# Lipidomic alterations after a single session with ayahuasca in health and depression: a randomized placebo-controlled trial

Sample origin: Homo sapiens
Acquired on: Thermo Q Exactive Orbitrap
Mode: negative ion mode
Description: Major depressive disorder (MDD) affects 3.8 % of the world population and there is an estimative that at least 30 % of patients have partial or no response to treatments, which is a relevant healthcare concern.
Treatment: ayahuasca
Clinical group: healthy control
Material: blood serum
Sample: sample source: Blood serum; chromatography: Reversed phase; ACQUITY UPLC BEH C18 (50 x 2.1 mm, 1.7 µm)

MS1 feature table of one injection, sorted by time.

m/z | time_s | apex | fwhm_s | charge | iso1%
320.1099 | 727 | 2.6e5 | 37 | - | -
302.9990 | 727 | 2.3e5 | 22 | - | -
423.4209 | 727 | 2.2e5 | 23 | - | -
141.0532 | 727 | 2.1e5 | 8 | - | -
255.1240 | 728 | 4.4e5 | 88 | - | -
256.2002 | 728 | 3.1e5 | 100 | - | -
295.0955 | 728 | 2.9e5 | 22 | - | -
471.2597 | 728 | 2.4e5 | 32 | - | -
117.0557 | 728 | 2.4e5 | 4 | - | -
392.1564 | 728 | 2.4e5 | 25 | - | -
668.6021 | 728 | 2.2e5 | 8 | - | -
425.1948 | 728 | 2.1e5 | 10 | - | -
395.3528 | 728 | 1.7e5 | 8 | - | -
305.1607 | 728 | 4.5e5 | 76 | - | -
241.1809 | 728 | 4.0e5 | 93 | - | -
399.2027 | 728 | 3.1e5 | 60 | - | -
125.0432 | 728 | 2.7e5 | 51 | - | -
431.1919 | 728 | 2.5e5 | 20 | - | -
397.2240 | 728 | 2.1e5 | 18 | - | -
301.0104 | 728 | 2.0e5 | 4 | - | -
229.1444 | 729 | 3.9e5 | 124 | - | -
158.1267 | 729 | 3.6e5 | 107 | - | -
367.2854 | 729 | 3.4e5 | 68 | - | -
203.0297 | 729 | 3.1e5 | 18 | - | -
325.1422 | 729 | 2.3e5 | 14 | - | -
282.2522 | 729 | 2.2e5 | 23 | - | -
209.9689 | 730 | 4.9e5 | 91 | - | -
401.1817 | 730 | 4.2e5 | 11 | - | -
475.2551 | 730 | 4.1e5 | 101 | - | -
313.1296 | 730 | 3.5e5 | 96 | - | -
447.2237 | 730 | 3.4e5 | 53 | - | -
323.1266 | 730 | 2.6e5 | 4 | - | -
415.2702 | 730 | 2.0e5 | 6 | - | -
283.1184 | 731 | 3.7e5 | 28 | - | -
296.0655 | 731 | 3.3e5 | 89 | - | -
408.1898 | 731 | 3.1e5 | 112 | - | -
477.2702 | 731 | 2.8e5 | 40 | - | -
395.1842 | 731 | 2.5e5 | 4 | - | -
314.1687 | 731 | 2.2e5 | 7 | - | -
533.2957 | 731 | 2.2e5 | 9 | - | -
214.1087 | 731 | 2.1e5 | 6 | - | -
275.1139 | 731 | 1.9e5 | 7 | - | -
313.2749 | 731 | 2.8e5 | 58 | - | -
495.4421 | 731 | 2.4e5 | 51 | - | -
369.1918 | 731 | 2.4e5 | 4 | - | -
253.1073 | 731 | 2.3e5 | 5 | - | -
427.3063 | 731 | 2.1e5 | 18 | - | -
436.1827 | 731 | 2.0e5 | 6 | - | -
395.1662 | 731 | 1.6e5 | 7 | - | -
411.3482 | 732 | 4.3e5 | 55 | - | -
450.1981 | 732 | 2.9e5 | 61 | - | -
536.2713 | 732 | 2.0e5 | 8 | - | -
128.0354 | 732 | 1.8e5 | 4 | - | -
337.1061 | 732 | 1.6e5 | 7 | - | -
433.2083 | 733 | 3.7e5 | 92 | - | -
355.2855 | 733 | 2.6e5 | 61 | - | -
347.2077 | 733 | 2.6e5 | 12 | - | -
353.1991 | 733 | 1.8e5 | 7 | - | -
245.1395 | 734 | 3.3e5 | 103 | - | -
355.1761 | 734 | 2.8e5 | 51 | - | -
277.1294 | 734 | 2.3e5 | 22 | - | -
269.1031 | 734 | 2.2e5 | 9 | - | -
491.2862 | 734 | 2.1e5 | 8 | - | -
197.1184 | 734 | 2.0e5 | 12 | - | -
211.0589 | 734 | 2.0e5 | 6 | - | -
261.1345 | 734 | 2.9e5 | 107 | - | -
280.9790 | 734 | 2.3e5 | 5 | - | -
267.2330 | 734 | 2.2e5 | 12 | - | -
257.1761 | 735 | 3.3e5 | 104 | - | -
117.0557 | 735 | 2.4e5 | 17 | - | -
287.0449 | 735 | 2.3e5 | 15 | - | -
197.9632 | 735 | 2.3e5 | 31 | - | -
317.1241 | 735 | 2.2e5 | 4 | - | -
297.2073 | 735 | 2.1e5 | 7 | - | -
229.0381 | 735 | 1.8e5 | 6 | - | -
419.2398 | 735 | 1.7e5 | 8 | - | -
155.1078 | 736 | 4.3e5 | 83 | - | -
243.0874 | 736 | 3.2e5 | 104 | - | -
352.2132 | 736 | 2.4e5 | 9 | - | -
126.9050 | 736 | 2.3e5 | 45 | - | -
397.1998 | 736 | 1.9e5 | 9 | - | -
269.1396 | 736 | 3.8e5 | 81 | - | -
429.2494 | 736 | 3.5e5 | 67 | - | -
325.2008 | 736 | 2.9e5 | 99 | - | -
467.3741 | 736 | 2.6e5 | 3 | - | -
186.0311 | 736 | 2.2e5 | 5 | - | -
201.0769 | 737 | 4.9e5 | 125 | - | -
313.2386 | 737 | 3.8e5 | 54 | - | -
311.1269 | 737 | 3.4e5 | 63 | - | -
266.1516 | 737 | 3.2e5 | 107 | - | -
293.0801 | 737 | 2.3e5 | 18 | - | -
391.2339 | 737 | 2.1e5 | 34 | - | -
159.1026 | 738 | 2.6e5 | 76 | - | -
137.0608 | 738 | 2.4e5 | 14 | - | -
159.9756 | 738 | 2.2e5 | 7 | - | -
387.2756 | 738 | 2.2e5 | 5 | - | -
145.0870 | 738 | 2.0e5 | 14 | - | -
537.4888 | 738 | 2.0e5 | 9 | - | -
323.1265 | 738 | 1.9e5 | 6 | - | -
459.2962 | 738 | 1.8e5 | 8 | - | -
499.2913 | 738 | 1.7e5 | 4 | - | -
194.9887 | 738 | 1.7e5 | 13 | - | -
391.1976 | 739 | 3.2e5 | 91 | - | -
389.2906 | 739 | 3.0e5 | 39 | - | -
509.3543 | 739 | 2.9e5 | 33 | - | -
359.2439 | 739 | 2.3e5 | 37 | - | -
383.3167 | 739 | 2.2e5 | 7 | - | -
144.1110 | 739 | 2.2e5 | 7 | - | -
424.3878 | 739 | 2.1e5 | 9 | - | -
355.2126 | 739 | 2.1e5 | 22 | - | -
153.0226 | 739 | 2.0e5 | 7 | - | -
111.0453 | 739 | 1.8e5 | 6 | - | -
375.2028 | 739 | 4.8e5 | 94 | - | -
325.2384 | 739 | 3.9e5 | 84 | - | -
213.0156 | 739 | 3.8e5 | 88 | - | -
207.0663 | 739 | 2.2e5 | 18 | - | -
509.2523 | 739 | 1.9e5 | 5 | - | -
385.2597 | 740 | 2.8e5 | 66 | - | -
360.0169 | 740 | 2.8e5 | 56 | - | -
217.0139 | 740 | 2.8e5 | 11 | - | -
459.2239 | 740 | 2.8e5 | 71 | - | -
339.1580 | 740 | 2.1e5 | 20 | - | -
406.1716 | 740 | 1.8e5 | 7 | - | -
212.1293 | 741 | 3.9e5 | 89 | - | -
216.9920 | 741 | 3.3e5 | 9 | - | -
457.2809 | 741 | 3.2e5 | 59 | - | -
279.1638 | 741 | 2.4e5 | 22 | - | -
267.1238 | 741 | 2.3e5 | 53 | - | -
425.1949 | 741 | 2.0e5 | 43 | - | -
432.9510 | 741 | 1.6e5 | 7 | - | -
213.1134 | 741 | 3.6e5 | 100 | - | -
451.3794 | 741 | 1.8e5 | 7 | - | -
424.1806 | 741 | 1.8e5 | 3 | - | -
397.3322 | 742 | 2.6e5 | 26 | - | -
377.2183 | 742 | 2.2e5 | 24 | - | -
233.1031 | 742 | 1.9e5 | 11 | - | -
261.1710 | 742 | 1.9e5 | 9 | - | -
168.0303 | 742 | 1.8e5 | 7 | - | -
419.1927 | 742 | 1.7e5 | 7 | - | -
455.2055 | 742 | 1.4e5 | 6 | - | -
183.1027 | 743 | 3.3e5 | 117 | - | -
206.9946 | 743 | 3.0e5 | 92 | - | -
211.0976 | 743 | 2.9e5 | 22 | - | -
217.0132 | 743 | 2.8e5 | 5 | - | -
253.1075 | 743 | 2.5e5 | 42 | - | -
131.0714 | 743 | 2.4e5 | 27 | - | -
315.2541 | 743 | 2.1e5 | 14 | - | -
314.1685 | 743 | 2.1e5 | 25 | - | -
297.2072 | 743 | 2.1e5 | 14 | - | -
471.2598 | 743 | 2.1e5 | 4 | - | -
469.1578 | 743 | 1.8e5 | 6 | - | -
247.1187 | 743 | 1.8e5 | 8 | - | -
415.2705 | 743 | 1.6e5 | 4 | - | -
489.1911 | 744 | 2.4e5 | 19 | - | -
253.0848 | 744 | 1.8e5 | 7 | - | -
182.9500 | 744 | 1.8e5 | 5 | - | -
317.1243 | 744 | 1.9e5 | 6 | - | -
353.1989 | 746 | 2.0e5 | 3 | - | -
341.1601 | 746 | 2.0e5 | 5 | - | -
361.0121 | 747 | 2.2e5 | 30 | - | -
129.0306 | 747 | 2.1e5 | 9 | - | -
352.2132 | 747 | 1.8e5 | 7 | - | -
523.0209 | 747 | 1.8e5 | 9 | - | -
461.2759 | 747 | 3.0e5 | 64 | - | -
139.0765 | 747 | 2.8e5 | 51 | - | -
311.1500 | 747 | 2.0e5 | 9 | - | -
431.1919 | 747 | 1.9e5 | 6 | - | -
217.0138 | 748 | 2.6e5 | 9 | - | -
101.0608 | 748 | 2.5e5 | 41 | - | -
397.2443 | 748 | 1.9e5 | 5 | - | -
413.2547 | 748 | 1.8e5 | 7 | - | -
328.1682 | 748 | 1.5e5 | 7 | - | -
660.5535 | 749 | 4.4e5 | 86 | - | -
192.1394 | 749 | 4.1e5 | 110 | - | -
255.0878 | 749 | 2.4e5 | 9 | - | -
427.2336 | 749 | 2.1e5 | 4 | - | -
280.0403 | 749 | 2.1e5 | 19 | - | -
358.9622 | 749 | 2.0e5 | 17 | - | -
313.2021 | 749 | 2.0e5 | 6 | - | -
447.0352 | 749 | 1.9e5 | 8 | - | -
353.1735 | 749 | 2.8e5 | 68 | - | -
353.3062 | 749 | 2.4e5 | 38 | - | -
501.2706 | 749 | 2.3e5 | 16 | - | -
141.0534 | 749 | 1.8e5 | 15 | - | -
153.0227 | 749 | 1.6e5 | 4 | - | -
438.1982 | 750 | 2.7e5 | 36 | - | -
264.1607 | 750 | 2.3e5 | 10 | - | -
337.2055 | 750 | 2.2e5 | 6 | - | -
339.3267 | 751 | 4.9e5 | 80 | - | -
467.3124 | 751 | 3.4e5 | 9 | - | -
411.1791 | 751 | 3.0e5 | 107 | - | -
277.1294 | 751 | 2.2e5 | 5 | - | -
144.1111 | 751 | 1.9e5 | 24 | - | -
399.2752 | 751 | 1.9e5 | 7 | - | -
478.2296 | 752 | 2.9e5 | 14 | - | -
424.3881 | 752 | 2.3e5 | 7 | - | -
281.1744 | 752 | 2.1e5 | 17 | - | -
128.0353 | 752 | 1.9e5 | 14 | - | -
465.9867 | 752 | 1.5e5 | 11 | - | -
469.1576 | 752 | 2.7e5 | 16 | - | -
382.3411 | 752 | 2.5e5 | 4 | - | -
214.1088 | 752 | 1.8e5 | 17 | - | -
397.1997 | 753 | 2.2e5 | 6 | - | -
258.9842 | 753 | 2.0e5 | 19 | - | -
377.9667 | 753 | 2.0e5 | 20 | - | -
193.0870 | 753 | 1.6e5 | 6 | - | -
425.2758 | 754 | 2.2e5 | 27 | - | -
347.2078 | 754 | 2.2e5 | 24 | - | -
194.9886 | 754 | 2.2e5 | 6 | - | -
282.2523 | 754 | 1.9e5 | 22 | - | -
445.2078 | 755 | 2.7e5 | 5 | - | -
409.4052 | 755 | 2.1e5 | 7 | - | -
415.2700 | 755 | 2.1e5 | 7 | - | -
197.1183 | 755 | 2.0e5 | 9 | - | -
401.2544 | 755 | 2.0e5 | 21 | - | -
501.3071 | 755 | 2.0e5 | 7 | - | -
380.1574 | 755 | 1.7e5 | 5 | - | -
643.5547 | 755 | 3.6e5 | 78 | - | -
670.5742 | 755 | 2.9e5 | 23 | - | -
399.2026 | 755 | 2.6e5 | 22 | - | -
297.1705 | 755 | 2.5e5 | 43 | - | -
418.2152 | 755 | 2.5e5 | 23 | - | -
369.1916 | 755 | 2.5e5 | 24 | - | -
169.0507 | 755 | 2.4e5 | 58 | - | -
186.0312 | 755 | 2.0e5 | 13 | - | -
337.1061 | 755 | 1.7e5 | 9 | - | -
197.0820 | 756 | 2.6e5 | 24 | - | -
494.2242 | 756 | 2.2e5 | 4 | - | -
411.2153 | 756 | 2.0e5 | 14 | - | -
467.3742 | 756 | 1.9e5 | 9 | - | -
267.2329 | 756 | 1.6e5 | 7 | - | -
125.9948 | 757 | 3.3e5 | 102 | - | -
217.0136 | 757 | 2.8e5 | 7 | - | -
247.1187 | 757 | 2.1e5 | 34 | - | -
387.2388 | 757 | 2.0e5 | 17 | - | -
369.1684 | 757 | 1.7e5 | 6 | - | -
301.1295 | 758 | 4.2e5 | 129 | - | -
327.1907 | 758 | 3.5e5 | 98 | - | -
531.3171 | 758 | 2.7e5 | 17 | - | -
145.0870 | 758 | 2.4e5 | 40 | - | -
287.0448 | 758 | 2.4e5 | 14 | - | -
413.2545 | 758 | 2.0e5 | 6 | - | -
464.0155 | 758 | 1.6e5 | 4 | - | -
173.1183 | 759 | 3.6e5 | 116 | - | -
487.2546 | 759 | 2.1e5 | 8 | - | -
341.3062 | 760 | 2.3e5 | 6 | - | -
137.0608 | 760 | 2.1e5 | 9 | - | -
287.9944 | 760 | 1.9e5 | 9 | - | -
317.1244 | 760 | 1.9e5 | 10 | - | -
227.0538 | 760 | 2.6e5 | 31 | - | -
302.9991 | 760 | 2.1e5 | 13 | - | -
389.2907 | 760 | 2.0e5 | 10 | - | -
424.1799 | 760 | 2.0e5 | 5 | - | -
299.1134 | 760 | 1.9e5 | 9 | - | -
432.9511 | 760 | 1.8e5 | 4 | - | -
127.0401 | 761 | 2.8e5 | 14 | - | -
241.0717 | 761 | 2.7e5 | 30 | - | -
353.2158 | 761 | 2.1e5 | 9 | - | -
141.0113 | 761 | 2.1e5 | 24 | - | -
125.0608 | 761 | 2.1e5 | 12 | - | -
352.2130 | 761 | 1.8e5 | 4 | - | -
447.2712 | 761 | 1.8e5 | 12 | - | -
439.2102 | 761 | 1.5e5 | 7 | - | -
341.2065 | 762 | 2.3e5 | 8 | - | -
471.2595 | 762 | 1.9e5 | 9 | - | -
325.1654 | 762 | 1.8e5 | 14 | - | -
423.4207 | 762 | 1.8e5 | 8 | - | -
487.2908 | 762 | 1.8e5 | 8 | - | -
515.3004 | 762 | 1.6e5 | 7 | - | -
355.1351 | 762 | 1.5e5 | 6 | - | -
295.0954 | 762 | 3.0e5 | 56 | - | -
255.1604 | 762 | 2.9e5 | 64 | - | -
437.1949 | 762 | 2.8e5 | 42 | - | -
153.0227 | 762 | 2.6e5 | 27 | - | -
392.1565 | 762 | 2.5e5 | 18 | - | -
536.2710 | 762 | 2.5e5 | 12 | - | -
343.0370 | 762 | 2.3e5 | 34 | - | -
117.0558 | 762 | 2.3e5 | 10 | - | -
409.3323 | 762 | 2.2e5 | 31 | - | -
397.1998 | 762 | 2.1e5 | 27 | - | -
214.1087 | 762 | 2.0e5 | 12 | - | -
216.9920 | 763 | 3.1e5 | 33 | - | -
395.1839 | 763 | 2.8e5 | 31 | - | -
422.2047 | 763 | 2.0e5 | 9 | - | -
385.2599 | 763 | 2.0e5 | 5 | - | -
233.1031 | 763 | 1.8e5 | 43 | - | -
419.2653 | 763 | 1.7e5 | 14 | - | -
365.1374 | 764 | 4.9e5 | 102 | - | -
381.1686 | 764 | 3.1e5 | 51 | - | -
452.2137 | 764 | 2.3e5 | 25 | - | -
481.2212 | 764 | 2.1e5 | 10 | - | -
475.1747 | 764 | 2.0e5 | 11 | - | -
420.1877 | 764 | 2.0e5 | 6 | - | -
380.1570 | 764 | 1.7e5 | 14 | - | -
375.1788 | 764 | 1.7e5 | 5 | - | -
194.9887 | 764 | 1.6e5 | 13 | - | -
413.1949 | 764 | 1.6e5 | 7 | - | -
351.2516 | 764 | 1.5e5 | 5 | - | -
131.0713 | 765 | 2.5e5 | 30 | - | -
195.1026 | 765 | 1.9e5 | 19 | - | -
167.0713 | 765 | 1.6e5 | 5 | - | -
355.2492 | 765 | 1.6e5 | 8 | - | -
166.0873 | 765 | 2.1e5 | 23 | - | -
489.1908 | 765 | 2.0e5 | 10 | - | -
168.0303 | 765 | 1.7e5 | 4 | - | -
465.9866 | 765 | 1.6e5 | 9 | - | -
338.2395 | 766 | 1.9e5 | 4 | - | -
334.9705 | 766 | 1.7e5 | 4 | - | -
184.0980 | 767 | 3.6e5 | 93 | - | -
133.9918 | 767 | 3.5e5 | 91 | - | -
396.1463 | 767 | 3.4e5 | 53 | - | -
477.2699 | 767 | 1.7e5 | 4 | - | -
361.9891 | 767 | 1.5e5 | 4 | - | -
217.0138 | 767 | 2.6e5 | 8 | - | -
379.1976 | 767 | 2.3e5 | 10 | - | -
478.2293 | 768 | 2.5e5 | 17 | - | -
383.3167 | 768 | 1.9e5 | 4 | - | -
349.1422 | 769 | 2.9e5 | 78 | - | -
363.1217 | 769 | 2.7e5 | 8 | - | -
436.1824 | 769 | 2.2e5 | 19 | - | -
435.2153 | 769 | 1.9e5 | 8 | - | -
279.1005 | 770 | 2.8e5 | 50 | - | -
494.2244 | 770 | 2.7e5 | 14 | - | -
125.0431 | 770 | 2.3e5 | 17 | - | -
137.0608 | 770 | 1.6e5 | 9 | - | -
591.2793 | 770 | 1.4e5 | 6 | - | -
110.9758 | 770 | 2.9e5 | 63 | - | -
257.2397 | 770 | 1.7e5 | 4 | - | -
385.2235 | 770 | 1.5e5 | 7 | - | -
150.0019 | 770 | 1.5e5 | 8 | - | -
108.9965 | 771 | 3.0e5 | 77 | - | -
525.2473 | 771 | 2.2e5 | 22 | - | -
339.1215 | 771 | 1.9e5 | 16 | - | -
455.2053 | 771 | 1.4e5 | 9 | - | -
122.0612 | 771 | 1.4e5 | 7 | - | -
255.0877 | 772 | 2.8e5 | 38 | - | -
351.1578 | 772 | 2.4e5 | 22 | - | -
117.0557 | 772 | 2.1e5 | 9 | - | -
321.1555 | 772 | 2.0e5 | 14 | - | -
186.0311 | 772 | 1.8e5 | 12 | - | -
317.1244 | 772 | 1.6e5 | 4 | - | -
172.1061 | 772 | 1.4e5 | 5 | - | -
309.1112 | 773 | 3.4e5 | 53 | - | -
381.2048 | 773 | 1.7e5 | 22 | - | -
280.0402 | 773 | 1.7e5 | 5 | - | -
397.2449 | 773 | 1.6e5 | 6 | - | -
122.0329 | 773 | 1.4e5 | 12 | - | -
217.0139 | 774 | 2.2e5 | 9 | - | -
395.1661 | 774 | 1.9e5 | 5 | - | -
282.2524 | 774 | 1.6e5 | 4 | - | -
321.1112 | 775 | 3.0e5 | 91 | - | -
519.1492 | 775 | 3.0e5 | 50 | - | -
334.9707 | 775 | 2.0e5 | 6 | - | -
313.2748 | 775 | 1.5e5 | 10 | - | -
323.1267 | 775 | 2.4e5 | 45 | - | -
323.0903 | 775 | 2.0e5 | 27 | - | -
409.1635 | 776 | 4.8e5 | 79 | - | -
424.1798 | 776 | 2.5e5 | 22 | - | -
357.1561 | 776 | 2.1e5 | 6 | - | -
293.1163 | 776 | 1.9e5 | 13 | - | -
337.1060 | 776 | 1.8e5 | 18 | - | -
230.9148 | 777 | 4.6e5 | 4 | - | -
260.9463 | 777 | 3.4e5 | 17 | - | -
206.9746 | 777 | 3.4e5 | 15 | - | -
467.2056 | 777 | 2.8e5 | 64 | - | -
778.5877 | 777 | 2.4e5 | 11 | - | -
157.9082 | 777 | 1.8e5 | 11 | - | -
243.1963 | 777 | 1.6e5 | 7 | - | -
206.9947 | 777 | 1.6e5 | 4 | - | -
410.1628 | 778 | 4.0e5 | 43 | - | -
367.1527 | 778 | 3.7e5 | 21 | - | -
337.1424 | 778 | 3.5e5 | 56 | - | -
395.1476 | 778 | 2.1e5 | 17 | - | -
391.1530 | 778 | 2.0e5 | 21 | - | -
211.0976 | 778 | 2.0e5 | 23 | - | -
413.3272 | 778 | 2.0e5 | 7 | - | -
335.2359 | 778 | 1.9e5 | 21 | - | -
357.1322 | 778 | 1.8e5 | 6 | - | -
409.1994 | 778 | 1.7e5 | 9 | - | -
684.5977 | 778 | 1.6e5 | 12 | - | -
434.2030 | 778 | 1.6e5 | 9 | - | -
561.3265 | 778 | 1.5e5 | 9 | - | -
469.2213 | 778 | 1.4e5 | 5 | - | -
293.0800 | 778 | 3.2e5 | 35 | - | -
355.1529 | 778 | 2.6e5 | 57 | - | -
287.9944 | 778 | 2.3e5 | 11 | - | -
253.0848 | 778 | 2.0e5 | 21 | - | -
367.1343 | 778 | 1.8e5 | 12 | - | -
439.2108 | 778 | 1.7e5 | 11 | - | -
297.1107 | 778 | 1.6e5 | 7 | - | -
383.1434 | 779 | 4.3e5 | 34 | - | -
307.0956 | 779 | 3.9e5 | 68 | - | -
173.8856 | 779 | 3.5e5 | 16 | - | -
146.8668 | 779 | 2.8e5 | 14 | - | -
397.1620 | 779 | 2.8e5 | 74 | - | -
339.1579 | 779 | 2.6e5 | 27 | - | -
179.9556 | 779 | 2.3e5 | 17 | - | -
381.1321 | 779 | 1.9e5 | 22 | - | -
182.9886 | 779 | 1.7e5 | 4 | - | -
355.1117 | 779 | 1.7e5 | 12 | - | -
